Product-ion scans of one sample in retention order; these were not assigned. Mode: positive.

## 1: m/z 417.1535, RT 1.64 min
TOP (> 50 %)	417.1522
HIGH (20–50 %)	140.0683
MID (5–20 %)	371.1020, 175.0361, 315.3882, 329.2201
LOW (≤ 5 %)	55.9715

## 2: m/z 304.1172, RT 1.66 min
TOP (> 50 %)	181.0495, 137.0597, 209.0808, 304.1171
MID (5–20 %)	210.0840, 138.0631, 182.0530, 165.0551, 167.0702
LOW (≤ 5 %)	107.0493

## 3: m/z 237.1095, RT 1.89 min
TOP (> 50 %)	237.1101, 181.0495
HIGH (20–50 %)	98.9753, 158.9965, 153.0547, 116.9858, 213.9226
MID (5–20 %)	177.0069, 177.0545, 165.0310

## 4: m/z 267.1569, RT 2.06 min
TOP (> 50 %)	267.1565, 249.1119
MID (5–20 %)	245.0699, 243.0533, 187.0753, 209.1143, 227.0588, 193.0493, 250.1152, 159.0802

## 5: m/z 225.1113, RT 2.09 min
TOP (> 50 %)	225.1100, 161.0962, 189.0910, 165.0545, 207.1018, 93.0700, 133.1013, 109.0285, 107.0491
HIGH (20–50 %)	179.1067

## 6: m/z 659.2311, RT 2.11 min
TOP (> 50 %)	205.0471
HIGH (20–50 %)	659.2330
MID (5–20 %)	175.0360, 267.1557
LOW (≤ 5 %)	249.0734, 352.3081

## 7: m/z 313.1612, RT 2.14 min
TOP (> 50 %)	313.1613
HIGH (20–50 %)	169.0493, 170.0573, 279.0847
MID (5–20 %)	151.0388, 268.0958, 291.1108, 209.1165, 295.1505
LOW (≤ 5 %)	273.1004

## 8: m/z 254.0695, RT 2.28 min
TOP (> 50 %)	231.0540
HIGH (20–50 %)	213.0434, 249.0644
MID (5–20 %)	111.0441, 232.0575, 149.0234
LOW (≤ 5 %)	181.0495, 195.0324, 214.0465, 177.0547

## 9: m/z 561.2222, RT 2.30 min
TOP (> 50 %)	387.1328, 231.0540
HIGH (20–50 %)	249.0642
MID (5–20 %)	388.1364, 213.0434, 232.0573
LOW (≤ 5 %)	140.0683, 250.0687, 247.2764, 91.9263

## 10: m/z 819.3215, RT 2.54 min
TOP (> 50 %)	399.1421
HIGH (20–50 %)	400.1453
MID (5–20 %)	202.0598, 165.0552
LOW (≤ 5 %)	441.1508, 401.1592, 443.1669, 205.0452, 151.0380, 91.9288

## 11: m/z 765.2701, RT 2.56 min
TOP (> 50 %)	151.0390
HIGH (20–50 %)	175.0366
MID (5–20 %)	205.0477, 152.0423
LOW (≤ 5 %)	181.0495, 223.0602, 140.0682, 111.0440, 149.0233, 176.0396

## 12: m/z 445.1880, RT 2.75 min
TOP (> 50 %)	445.1910
MID (5–20 %)	255.0582, 256.0607, 189.0519, 147.0444
LOW (≤ 5 %)	257.0740, 249.0687, 140.0683, 121.0280, 248.0653

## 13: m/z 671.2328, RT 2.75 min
TOP (> 50 %)	205.0471
MID (5–20 %)	671.2300, 295.0530, 206.0509, 415.1340
LOW (≤ 5 %)	255.0573, 218.0553, 429.1523, 137.0595, 297.1671

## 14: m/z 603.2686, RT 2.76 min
TOP (> 50 %)	245.0695, 415.1639
HIGH (20–50 %)	263.0798, 227.0589, 416.1672
MID (5–20 %)	246.0729
LOW (≤ 5 %)	264.0834, 228.0617, 209.0478

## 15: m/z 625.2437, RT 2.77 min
TOP (> 50 %)	267.0511, 437.1457, 205.0471
HIGH (20–50 %)	249.0406, 211.0939, 438.1493
MID (5–20 %)	175.0367, 268.0544
LOW (≤ 5 %)	206.0504, 250.0442

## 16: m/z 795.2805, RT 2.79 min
TOP (> 50 %)	205.0472
HIGH (20–50 %)	219.0630, 175.0365
MID (5–20 %)	206.0510, 415.1338, 429.1523, 176.0412, 153.0543
LOW (≤ 5 %)	137.0594, 220.0667

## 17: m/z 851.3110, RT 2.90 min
TOP (> 50 %)	205.0474
HIGH (20–50 %)	401.1207, 175.0366, 471.1631
MID (5–20 %)	447.1621, 441.1525, 402.1246, 206.0515
LOW (≤ 5 %)	234.0834, 840.1251

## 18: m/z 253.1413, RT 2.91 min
TOP (> 50 %)	253.1407, 229.0747
HIGH (20–50 %)	247.0850
MID (5–20 %)	230.0780, 147.0439, 211.0638
LOW (≤ 5 %)	235.1687, 248.0887, 199.0641, 235.1325

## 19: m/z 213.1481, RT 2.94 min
TOP (> 50 %)	135.1167, 213.1461, 109.1012, 67.0546, 81.0701, 97.0648, 93.0699, 95.0855, 71.0495
HIGH (20–50 %)	195.1384

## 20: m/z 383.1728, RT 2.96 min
TOP (> 50 %)	229.0748
HIGH (20–50 %)	247.0851, 291.1587
MID (5–20 %)	230.0780, 140.0682, 211.0635
LOW (≤ 5 %)	167.1068, 331.1891, 248.0888, 175.1114

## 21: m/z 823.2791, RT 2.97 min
TOP (> 50 %)	205.0473
HIGH (20–50 %)	209.0809, 219.0631, 191.0703
MID (5–20 %)	181.0495, 167.0703, 149.0598, 177.0539, 206.0516, 267.1215

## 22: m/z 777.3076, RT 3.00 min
TOP (> 50 %)	159.0418, 175.0366
MID (5–20 %)	397.1624, 777.3079, 356.1228, 160.0452, 204.0759, 398.1656, 167.0703
LOW (≤ 5 %)	176.0397

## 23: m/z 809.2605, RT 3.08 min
TOP (> 50 %)	205.0471
HIGH (20–50 %)	167.0707
MID (5–20 %)	181.0491, 137.0598, 429.1516, 206.0508, 415.1374, 399.1032, 333.0636
LOW (≤ 5 %)	191.0704

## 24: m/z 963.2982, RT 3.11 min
TOP (> 50 %)	653.2208, 333.0625
HIGH (20–50 %)	137.0597, 654.2213, 635.2073, 256.0706
MID (5–20 %)	167.0703, 271.0955, 456.1395, 181.0506

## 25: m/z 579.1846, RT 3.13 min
TOP (> 50 %)	384.1173, 579.1891, 167.0699
HIGH (20–50 %)	333.0616, 531.1584, 385.1215
MID (5–20 %)	371.1517, 202.0598, 269.1361, 354.1061

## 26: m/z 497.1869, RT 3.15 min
TOP (> 50 %)	137.0597
HIGH (20–50 %)	177.0546, 302.0754, 311.0906, 433.1642
MID (5–20 %)	149.0597, 315.0856, 277.0859, 138.0631, 434.1684

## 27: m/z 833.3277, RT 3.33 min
TOP (> 50 %)	205.0473
HIGH (20–50 %)	607.2157
MID (5–20 %)	608.2179, 410.1341, 423.1407, 209.0807, 167.0703, 415.1354, 429.1508, 137.0597

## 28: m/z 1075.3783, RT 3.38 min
TOP (> 50 %)	205.0474
HIGH (20–50 %)	207.0651, 175.0364
MID (5–20 %)	415.1369, 137.0594, 218.0555, 167.0702, 429.1493, 91.9285, 232.0721

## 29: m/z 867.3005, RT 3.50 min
TOP (> 50 %)	167.0703, 397.1283, 181.0495
HIGH (20–50 %)	209.0806, 398.1316, 207.0650
MID (5–20 %)	219.0652, 233.0807, 385.1274, 137.0597

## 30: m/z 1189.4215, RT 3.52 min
TOP (> 50 %)	607.2145, 605.1990
HIGH (20–50 %)	606.2028, 410.1339, 608.2194
MID (5–20 %)	408.1163, 409.1210, 167.0708
LOW (≤ 5 %)	411.1391, 395.1121

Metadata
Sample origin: Mus musculus
Instrument: Q Exactive
Study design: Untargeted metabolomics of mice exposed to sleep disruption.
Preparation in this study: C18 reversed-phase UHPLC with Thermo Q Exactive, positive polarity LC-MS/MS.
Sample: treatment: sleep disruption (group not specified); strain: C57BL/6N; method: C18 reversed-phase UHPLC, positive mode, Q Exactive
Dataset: ONR MouseStudy
Tags: Sleep disruption
